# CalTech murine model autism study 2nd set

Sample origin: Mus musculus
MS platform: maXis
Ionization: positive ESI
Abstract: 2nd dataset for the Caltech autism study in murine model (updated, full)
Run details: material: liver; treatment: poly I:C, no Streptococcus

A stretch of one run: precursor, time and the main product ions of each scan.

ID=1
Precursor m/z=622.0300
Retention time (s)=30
      m/z intensità
-------------------
  622.029       100
  276.147        11
  540.003         7
  277.150         5
  601.250         5
  455.985         4
  258.133         4
  289.938         4
  558.021         4
  619.261         4
  245.939         4
  331.955         3
  230.143         3
  415.971         3
  413.978         3
  143.064         3
  393.967         3
  294.152         3

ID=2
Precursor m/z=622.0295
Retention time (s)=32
      m/z intensità
-------------------
  622.030       100
  276.145        15
  230.139         7
  277.148         6
  540.002         6
  601.250         6
  351.962         5
  619.261         4
  231.137         4
  331.957         4
  600.242         4
  602.255         3
  455.991         3
  137.046         3
  393.972         3
  438.200         2
  269.935         2
  413.986         2

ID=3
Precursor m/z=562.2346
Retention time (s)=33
      m/z intensità
-------------------
  276.144       100
  294.156        99
  230.139        25
  258.134        22
  291.068        14
  137.045        12
  295.159        12
  277.149        12
  248.148         6
  212.129         6
  132.104         6
  292.074         6
  278.150         5
  231.143         3
  296.160         3
  159.029         3
  127.038         3
  138.052         3

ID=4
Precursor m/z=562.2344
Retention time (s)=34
      m/z intensità
-------------------
  294.156       100
  276.144        81
  230.140        27
  258.136        24
  137.046        19
  291.068        15
  277.148        10
  295.158         9
  159.028         9
  212.127         7
  248.154         5
  259.139         4
  269.092         4
  138.053         3
  144.101         3
  253.024         3
  231.141         3
  293.771         2

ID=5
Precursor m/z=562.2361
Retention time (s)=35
      m/z intensità
-------------------
  294.157       100
  276.145        71
  230.141        24
  291.070        22
  258.135        18
  295.159        14
  277.150         9
  137.044         7
  296.157         5
  132.101         5
  159.028         5
  259.138         4
  161.074         3
  213.131         3
  292.075         2
  269.092         2
  248.150         2
  212.126         2

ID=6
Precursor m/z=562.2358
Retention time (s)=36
      m/z intensità
-------------------
  294.157       100
  276.144        97
  291.072        52
  230.139        23
  137.047        22
  258.134        21
  159.029        18
  277.147        14
  295.160        10
  138.054         9
  132.102         8
  269.087         7
  278.158         6
  292.076         6
  192.106         5
  294.106         5
  296.164         5
  328.139         5

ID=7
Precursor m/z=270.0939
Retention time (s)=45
      m/z intensità
-------------------
  137.047       100
  205.092        29
  153.053        21
  126.056        17
  162.058        16
  262.013        16
  186.078        15
  234.084        15
  251.099        15
  121.077        14
  123.060        14
  253.046        14
  164.066        13
  179.080        13
  204.068        13
  222.984        12
  254.062        12
   99.044        12

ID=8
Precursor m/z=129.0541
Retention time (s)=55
      m/z intensità
-------------------
  129.056       100
  119.010        12
   83.047         9
  110.977         8

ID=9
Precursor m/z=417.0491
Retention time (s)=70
      m/z intensità
-------------------
  309.029       100
  201.009        32
  182.996        29
  381.162        19
  291.031        18
  327.048        16
  148.116        14
  158.093        13
  164.985        11
  310.046        11
  206.082        11
  219.019        10
  127.041        10
  263.044         9
  192.076         8
  124.076         8
  232.946         8
  339.214         8

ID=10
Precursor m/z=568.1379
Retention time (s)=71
      m/z intensità
-------------------
  550.135       100
  177.036        82
  231.047        82
  243.043        43
  552.133        41
  551.136        33
  130.049        27
  245.058        26
  140.015        19
  477.076        17
  421.084        16
  271.018        15
  168.012        14
  170.014        14
  306.080        14
  550.075        13
  422.089        13
  276.085        13

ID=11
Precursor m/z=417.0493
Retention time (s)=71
      m/z intensità
-------------------
  309.031       100
  201.007        71
  327.039        44
  164.987        37
  381.168        32
  182.998        27
  219.020        23
  235.061        18
  399.179        16
  291.014        13
  184.002        13
  363.167        12
  172.078        12
  175.122        12
  158.094        11
  182.971        11
  363.142        11
  136.062        10

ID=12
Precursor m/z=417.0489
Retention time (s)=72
      m/z intensità
-------------------
  309.031       100
  201.008        89
  327.038        74
  182.999        51
  219.015        27
  175.121        25
  310.031        24
  164.970        22
  291.020        17
  148.114        16
  244.092        16
  194.049        14
  182.966        13
  245.143        12
  355.127        12
  108.007        10
  290.928        10
  235.060         9
